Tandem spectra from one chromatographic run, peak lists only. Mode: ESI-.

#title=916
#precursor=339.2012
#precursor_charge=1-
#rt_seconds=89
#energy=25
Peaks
101.0055 / 5
112.9845 / 5
114.9377 / 6
126.9042 / 8
208.9354 / 6
215.1947 / 12
339.2013 / 999

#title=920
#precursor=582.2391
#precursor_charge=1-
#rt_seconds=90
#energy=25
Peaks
133.8990 / 98
148.9169 / 122
174.9565 / 298
196.0391 / 250
214.0495 / 141
242.9456 / 230
249.2431 / 112
283.2451 / 401
327.2349 / 999
524.2831 / 925
582.2393 / 412

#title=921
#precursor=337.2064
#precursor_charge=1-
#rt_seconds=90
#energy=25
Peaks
82.9288 / 22
126.9043 / 70
132.9785 / 77
200.9528 / 49
206.9733 / 52
214.2215 / 77
261.9161 / 38
268.9437 / 44
337.2069 / 999

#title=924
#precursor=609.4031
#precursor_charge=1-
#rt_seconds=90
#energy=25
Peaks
152.9965 / 510
196.0387 / 685
214.0958 / 999
283.2490 / 407
293.2491 / 532
299.0046 / 359
327.2357 / 739
524.2806 / 492

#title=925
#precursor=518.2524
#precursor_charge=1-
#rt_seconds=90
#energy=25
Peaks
193.8764 / 116
253.2179 / 999
399.8636 / 119
423.3630 / 121
450.2655 / 475
472.2081 / 222

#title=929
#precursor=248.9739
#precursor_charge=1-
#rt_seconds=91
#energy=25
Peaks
112.9850 / 687
154.9729 / 17
180.9118 / 86
180.9227 / 68
180.9738 / 19
214.0483 / 14
248.9741 / 999

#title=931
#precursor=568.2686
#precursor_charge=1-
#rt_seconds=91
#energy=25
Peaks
152.9963 / 71
161.8358 / 49
176.0266 / 47
196.0379 / 72
200.1847 / 53
303.2342 / 999
455.9207 / 49
500.2791 / 408
568.2606 / 62

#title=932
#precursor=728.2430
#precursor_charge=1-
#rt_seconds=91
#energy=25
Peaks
75.0675 / 122
112.9849 / 169
196.0383 / 198
246.9130 / 142
327.2352 / 457
524.2821 / 999
592.2658 / 181

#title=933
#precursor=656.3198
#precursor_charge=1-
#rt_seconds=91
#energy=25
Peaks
82.0498 / 108
112.9850 / 999
188.7926 / 124
214.0664 / 366
301.9094 / 180
639.4086 / 127

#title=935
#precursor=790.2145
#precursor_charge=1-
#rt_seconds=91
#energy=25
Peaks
214.0322 / 999
236.9477 / 334
304.9379 / 478
326.0010 / 390
357.6778 / 294
475.4065 / 339
491.9590 / 340
552.3921 / 391
608.2361 / 934
676.2244 / 441

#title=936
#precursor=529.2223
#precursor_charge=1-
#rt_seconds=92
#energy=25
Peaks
96.1023 / 71
133.8893 / 78
224.0704 / 212
267.3153 / 76
303.2335 / 393
304.2376 / 999
315.7935 / 67

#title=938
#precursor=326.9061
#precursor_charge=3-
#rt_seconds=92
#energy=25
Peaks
112.9851 / 65
136.3057 / 54
146.9384 / 384
163.7102 / 57
174.9558 / 999
190.9276 / 315
216.1753 / 89
283.2456 / 167
508.2687 / 63

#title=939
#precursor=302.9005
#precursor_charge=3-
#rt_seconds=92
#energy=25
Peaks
76.7061 / 93
84.4672 / 102
86.0393 / 106
95.0840 / 103
112.2974 / 104
166.9243 / 999
167.6758 / 127
170.6131 / 120
174.9553 / 251
216.0529 / 235
231.7706 / 112
234.9148 / 105
257.0563 / 128
259.7791 / 109
486.9082 / 123
503.1542 / 107

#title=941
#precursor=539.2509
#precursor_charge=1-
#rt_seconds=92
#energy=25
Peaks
160.8367 / 38
214.9653 / 112
224.0697 / 110
253.2178 / 632
254.2213 / 945
416.8380 / 43
478.2938 / 60
479.2988 / 999

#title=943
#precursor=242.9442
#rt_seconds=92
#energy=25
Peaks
146.9608 / 251
174.9559 / 999

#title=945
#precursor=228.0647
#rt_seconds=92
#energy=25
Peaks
78.9582 / 368
92.9270 / 48
131.9841 / 71
143.9093 / 77
159.9798 / 311
160.9753 / 64
168.0430 / 999
182.9559 / 58
200.0102 / 46

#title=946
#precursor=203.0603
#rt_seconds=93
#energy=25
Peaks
114.9379 / 74
115.9198 / 21
118.9655 / 106
135.0293 / 25
156.9990 / 77
158.9973 / 63
161.0130 / 999
175.9868 / 25
201.0449 / 28
203.0610 / 258

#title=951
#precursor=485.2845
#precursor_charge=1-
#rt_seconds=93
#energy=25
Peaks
214.0423 / 9
459.0488 / 6
485.2848 / 999

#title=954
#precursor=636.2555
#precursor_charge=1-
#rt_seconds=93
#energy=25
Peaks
125.0193 / 136
130.9895 / 121
142.9981 / 133
196.0377 / 318
213.8990 / 256
213.9220 / 259
254.0728 / 151
303.2335 / 946
500.2812 / 999
568.2567 / 150

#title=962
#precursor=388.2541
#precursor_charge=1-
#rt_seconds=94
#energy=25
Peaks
174.9558 / 10
388.2543 / 999

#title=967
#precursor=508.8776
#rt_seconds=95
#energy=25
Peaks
152.9955 / 101
174.9555 / 264
214.1139 / 88
281.2495 / 999
301.9076 / 38
304.9153 / 654
380.8335 / 41
483.4209 / 39

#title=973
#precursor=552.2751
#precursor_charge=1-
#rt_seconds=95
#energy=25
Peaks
140.0115 / 108
196.0381 / 93
213.7500 / 321
242.0437 / 171
267.2341 / 999
283.2451 / 435
304.9730 / 92
327.2359 / 786
492.3112 / 373
552.2793 / 124

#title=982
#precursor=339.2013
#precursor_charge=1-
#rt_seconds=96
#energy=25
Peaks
102.8725 / 8
216.1473 / 10
339.2012 / 999

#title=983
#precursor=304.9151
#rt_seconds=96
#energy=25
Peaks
146.9608 / 174
174.9559 / 999
304.9153 / 30

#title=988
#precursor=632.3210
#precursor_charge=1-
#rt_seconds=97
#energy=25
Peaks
112.9851 / 999
186.8446 / 160
332.9458 / 177
369.4234 / 161
418.9602 / 190
498.1173 / 180
557.2113 / 180

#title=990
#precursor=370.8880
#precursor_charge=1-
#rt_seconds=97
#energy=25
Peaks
79.7477 / 178
98.6284 / 167
112.6636 / 228
166.9240 / 999
174.9554 / 325
234.9137 / 377
271.6877 / 201

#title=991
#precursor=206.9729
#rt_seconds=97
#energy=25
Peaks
118.9924 / 140
162.9826 / 999
206.9732 / 536

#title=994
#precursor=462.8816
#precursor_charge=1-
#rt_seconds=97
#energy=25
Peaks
174.9558 / 999
188.0838 / 131
190.9285 / 276
214.0543 / 370
242.9452 / 292
394.9750 / 154
426.4689 / 124

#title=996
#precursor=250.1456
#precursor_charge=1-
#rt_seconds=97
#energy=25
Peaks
103.9202 / 9
112.9852 / 20
113.9885 / 24
181.9155 / 16
204.9803 / 7
217.2073 / 11
240.8566 / 9
250.1456 / 999

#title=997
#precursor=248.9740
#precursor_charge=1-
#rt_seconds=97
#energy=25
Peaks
112.9850 / 791
136.9090 / 17
180.9115 / 84
180.9226 / 97
180.9734 / 24
248.9741 / 999

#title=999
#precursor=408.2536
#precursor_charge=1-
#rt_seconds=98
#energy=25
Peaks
78.9579 / 45
118.8430 / 25
140.0118 / 27
196.0382 / 198
215.0217 / 50
278.9124 / 36
288.8705 / 24
301.8940 / 25
337.1606 / 24
348.1355 / 22
408.2537 / 999

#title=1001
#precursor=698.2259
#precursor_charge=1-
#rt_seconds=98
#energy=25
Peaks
112.9847 / 341
214.8921 / 349
214.9116 / 407
326.0020 / 344
500.8918 / 337
584.2302 / 999
645.8223 / 290

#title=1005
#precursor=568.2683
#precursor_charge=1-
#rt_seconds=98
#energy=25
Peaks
78.9582 / 52
174.9556 / 45
196.0381 / 170
214.0643 / 92
303.2341 / 999
381.9529 / 59
459.3782 / 44
469.2581 / 45
500.2798 / 534
568.2641 / 69

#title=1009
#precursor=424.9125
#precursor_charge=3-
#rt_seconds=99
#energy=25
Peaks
98.0510 / 101
101.8070 / 104
119.3600 / 105
154.4538 / 105
164.9274 / 136
174.9557 / 396
216.1919 / 212
288.9372 / 999
294.8859 / 250
430.5346 / 104

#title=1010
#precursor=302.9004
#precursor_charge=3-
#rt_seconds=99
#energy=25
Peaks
81.6825 / 97
161.8772 / 90
166.9237 / 999
174.9562 / 194
188.5522 / 95
216.0796 / 110
216.1007 / 121
228.3281 / 89
234.9137 / 116
257.0565 / 130
290.9362 / 102
470.5117 / 91
575.2128 / 91
727.9722 / 113

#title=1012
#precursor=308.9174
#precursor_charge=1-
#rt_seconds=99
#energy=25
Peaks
104.9533 / 999
112.9848 / 219
172.9402 / 200
174.9570 / 763
178.9485 / 877
178.9770 / 211
194.9375 / 307
215.2634 / 283
262.9266 / 416
265.2301 / 215
273.0141 / 145

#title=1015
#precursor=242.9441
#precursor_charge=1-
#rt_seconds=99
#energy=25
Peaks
146.9608 / 265
174.9559 / 999

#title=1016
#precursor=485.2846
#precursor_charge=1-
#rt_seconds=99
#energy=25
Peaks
112.9853 / 6
187.9720 / 8
280.9202 / 13
459.0516 / 8
485.2849 / 999

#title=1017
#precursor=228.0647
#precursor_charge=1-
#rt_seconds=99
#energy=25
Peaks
78.9583 / 303
107.0688 / 39
131.9846 / 86
143.9092 / 67
159.9798 / 206
160.9767 / 50
168.0429 / 999
182.9556 / 59

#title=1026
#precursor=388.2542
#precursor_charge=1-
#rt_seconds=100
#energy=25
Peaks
134.1440 / 12
165.1631 / 14
174.9557 / 64
213.9083 / 21
213.9307 / 23
252.8987 / 11
252.9415 / 16
319.9836 / 37
388.2543 / 999

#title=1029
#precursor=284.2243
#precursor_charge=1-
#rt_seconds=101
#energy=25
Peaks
110.1036 / 31
147.8099 / 34
148.9570 / 65
210.0202 / 31
214.1276 / 66
238.0155 / 353
240.2336 / 64
260.0256 / 33
284.2244 / 999

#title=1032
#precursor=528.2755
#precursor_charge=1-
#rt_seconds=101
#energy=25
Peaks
213.9611 / 271
303.2341 / 999
329.2484 / 130
331.2573 / 230

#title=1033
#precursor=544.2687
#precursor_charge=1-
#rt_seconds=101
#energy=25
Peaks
152.9956 / 338
174.9556 / 268
215.8036 / 336
237.1612 / 139
278.9153 / 331
279.2335 / 999
408.2585 / 176
408.8746 / 320
476.2818 / 538
544.2662 / 497

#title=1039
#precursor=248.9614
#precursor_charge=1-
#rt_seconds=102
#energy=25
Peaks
112.9850 / 999
180.9118 / 134
180.9226 / 120
180.9736 / 34

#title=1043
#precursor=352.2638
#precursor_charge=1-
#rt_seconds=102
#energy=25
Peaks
78.9742 / 112
89.9630 / 101
123.1106 / 97
148.9567 / 422
215.0805 / 202
215.1004 / 136
216.9446 / 618
238.0158 / 444
243.1317 / 109
284.2240 / 999
315.7159 / 115
346.7939 / 102

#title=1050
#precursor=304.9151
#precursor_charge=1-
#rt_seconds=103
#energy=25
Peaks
146.9608 / 169
174.9560 / 999
304.9148 / 31

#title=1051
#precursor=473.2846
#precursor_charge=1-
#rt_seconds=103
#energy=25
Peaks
174.9558 / 13
210.1968 / 6
268.8864 / 9
406.9600 / 6
473.2844 / 999

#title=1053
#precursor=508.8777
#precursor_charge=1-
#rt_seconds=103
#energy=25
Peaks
102.8903 / 35
112.9850 / 47
152.9960 / 115
174.9559 / 415
216.8685 / 50
227.0329 / 62
281.2496 / 784
304.9153 / 999
339.2540 / 37
449.3149 / 91

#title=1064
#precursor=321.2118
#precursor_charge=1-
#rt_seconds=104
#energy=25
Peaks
96.9592 / 42
146.9383 / 22
146.9606 / 87
174.9561 / 407
191.9461 / 61
193.8683 / 19
214.9584 / 25
214.9787 / 30
252.8949 / 20
252.9438 / 70
321.2115 / 999

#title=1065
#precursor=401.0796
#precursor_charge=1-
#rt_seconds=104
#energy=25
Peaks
76.9232 / 75
87.9488 / 81
112.9518 / 77
112.9852 / 656
150.9037 / 95
179.8540 / 87
214.7673 / 163
248.9096 / 117
264.9365 / 79
287.0347 / 89
313.0993 / 470
331.1107 / 999
333.0032 / 93
357.0899 / 719

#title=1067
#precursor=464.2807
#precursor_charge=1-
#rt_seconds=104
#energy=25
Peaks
79.0639 / 49
112.9845 / 53
174.9555 / 154
191.9460 / 122
214.0808 / 142
214.1024 / 102
259.9282 / 58
260.0451 / 84
267.2340 / 999
319.0894 / 54
464.2815 / 247

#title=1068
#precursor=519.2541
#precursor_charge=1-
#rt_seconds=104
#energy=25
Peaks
117.9875 / 565
174.9555 / 999
200.1943 / 729
217.9009 / 894

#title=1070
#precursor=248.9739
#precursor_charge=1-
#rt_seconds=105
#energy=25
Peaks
112.9849 / 781
180.9116 / 106
180.9226 / 98
180.9727 / 21
248.9740 / 999

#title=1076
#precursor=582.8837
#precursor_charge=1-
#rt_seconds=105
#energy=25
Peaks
76.8839 / 148
77.9804 / 150
127.9446 / 166
174.9554 / 999
214.0216 / 435
242.9444 / 954
310.9323 / 396
398.4578 / 201
473.9618 / 153

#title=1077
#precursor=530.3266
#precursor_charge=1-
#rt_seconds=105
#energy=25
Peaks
112.9848 / 37
120.0981 / 31
125.1368 / 30
137.0920 / 36
174.9557 / 149
224.0697 / 83
242.9440 / 78
255.2339 / 134
305.2499 / 999
393.9901 / 32
423.0132 / 40
530.3255 / 230

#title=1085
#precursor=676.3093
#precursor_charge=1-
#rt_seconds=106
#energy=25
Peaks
78.0765 / 102
112.9848 / 999
134.0453 / 97
151.9109 / 117
213.9291 / 259
376.3123 / 121

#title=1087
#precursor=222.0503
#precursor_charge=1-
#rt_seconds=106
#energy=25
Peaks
125.9561 / 33
154.0618 / 999
179.1382 / 32
194.0428 / 61

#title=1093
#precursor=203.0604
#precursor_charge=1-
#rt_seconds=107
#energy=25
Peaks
114.9375 / 80
118.9657 / 99
156.9991 / 50
158.9972 / 41
161.0130 / 999
175.0644 / 21
201.0444 / 31
203.0608 / 231

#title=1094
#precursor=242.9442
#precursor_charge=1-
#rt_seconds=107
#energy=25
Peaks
146.9608 / 262
174.9560 / 999

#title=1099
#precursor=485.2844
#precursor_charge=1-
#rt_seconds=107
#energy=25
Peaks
214.0028 / 432
280.9214 / 214
318.9260 / 120
425.6740 / 146
485.2877 / 999

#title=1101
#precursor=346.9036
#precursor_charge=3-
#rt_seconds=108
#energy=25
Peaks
91.6997 / 74
148.9565 / 105
151.0101 / 110
174.4215 / 93
209.0507 / 89
210.9520 / 101
274.7362 / 91
278.9148 / 999
301.1682 / 233
446.3680 / 83
936.6773 / 85

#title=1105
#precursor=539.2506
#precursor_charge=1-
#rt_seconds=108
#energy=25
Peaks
86.0712 / 117
94.9956 / 139
160.1130 / 133
214.0410 / 405
224.1312 / 186
255.2358 / 173
335.1570 / 152
493.2448 / 999

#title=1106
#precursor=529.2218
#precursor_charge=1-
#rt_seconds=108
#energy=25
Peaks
98.9772 / 539
123.0183 / 486
214.7749 / 999
428.0471 / 654

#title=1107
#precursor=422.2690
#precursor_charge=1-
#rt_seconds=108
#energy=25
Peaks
78.9579 / 67
106.9312 / 42
108.0610 / 44
130.0728 / 38
196.0381 / 168
213.9036 / 156
216.1672 / 39
218.9825 / 117
290.2616 / 86
296.7719 / 41
422.2691 / 999

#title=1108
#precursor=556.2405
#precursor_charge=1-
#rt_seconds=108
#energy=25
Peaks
216.9443 / 189
236.2033 / 143
281.2505 / 999
301.9104 / 173
331.2647 / 399
332.9615 / 155
419.2151 / 176
506.3287 / 277

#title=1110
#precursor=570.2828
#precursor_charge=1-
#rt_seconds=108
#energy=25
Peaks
174.9563 / 463
202.0475 / 167
301.9507 / 321
304.9152 / 999
305.2511 / 734
363.4303 / 170
434.8745 / 295
502.2967 / 517
542.1907 / 210

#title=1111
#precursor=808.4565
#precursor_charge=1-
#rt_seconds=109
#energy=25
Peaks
155.0558 / 521
185.8707 / 555
210.2323 / 496
215.8900 / 999
281.8003 / 498
311.1647 / 603
552.6429 / 516
808.4547 / 682

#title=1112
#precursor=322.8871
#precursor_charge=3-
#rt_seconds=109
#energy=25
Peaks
102.9559 / 475
106.9276 / 194
174.9559 / 999
186.9298 / 520
191.9446 / 144
203.3067 / 177
207.4295 / 161
217.9043 / 194
241.7469 / 162
254.9258 / 981
255.2337 / 844
279.2455 / 202
306.4245 / 165
581.2301 / 160

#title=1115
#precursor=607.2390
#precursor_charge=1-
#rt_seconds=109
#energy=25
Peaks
97.0186 / 302
112.9851 / 999
149.1711 / 332
213.8714 / 765
281.0421 / 407

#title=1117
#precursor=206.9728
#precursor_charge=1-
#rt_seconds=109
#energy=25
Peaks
118.9925 / 138
162.9827 / 999
206.9732 / 532

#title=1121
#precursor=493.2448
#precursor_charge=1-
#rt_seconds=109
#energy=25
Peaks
159.0960 / 140
174.9555 / 176
216.2194 / 108
217.0916 / 77
224.1318 / 579
225.0492 / 977
263.3185 / 83
288.9373 / 320
335.1571 / 632
349.1597 / 191
447.2371 / 88
493.2451 / 999

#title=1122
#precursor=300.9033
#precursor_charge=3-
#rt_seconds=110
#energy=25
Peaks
79.9560 / 39
87.3107 / 40
96.5332 / 35
96.8782 / 36
96.9688 / 40
164.9272 / 999
174.9560 / 131
186.9390 / 54
214.5376 / 70
214.5603 / 71
232.9158 / 109
254.9275 / 62
255.2355 / 110
272.8532 / 51
329.6299 / 36
433.5314 / 39
470.3811 / 47
777.5988 / 57

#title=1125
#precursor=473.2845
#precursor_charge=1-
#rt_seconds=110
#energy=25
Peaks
174.9552 / 21
214.0502 / 51
301.9416 / 22
473.2847 / 999

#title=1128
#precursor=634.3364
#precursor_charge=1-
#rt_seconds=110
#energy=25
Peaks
112.9850 / 999
140.8521 / 38
215.9735 / 49
304.9130 / 44

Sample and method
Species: Homo sapiens
Mass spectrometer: ABI Sciex 6600 TripleTOF
Study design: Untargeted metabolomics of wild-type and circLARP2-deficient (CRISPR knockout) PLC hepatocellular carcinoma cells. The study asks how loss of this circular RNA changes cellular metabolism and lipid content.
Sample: material: Cultured cells; genotype: circLARP2 knockout; strain: PLC/PRF/5 (PLC) hepatocellular carcinoma cell line; chromatography: HILIC; ACQUITY UPLC BEH Amide (100 x 2.1mm,1.7um)
Study: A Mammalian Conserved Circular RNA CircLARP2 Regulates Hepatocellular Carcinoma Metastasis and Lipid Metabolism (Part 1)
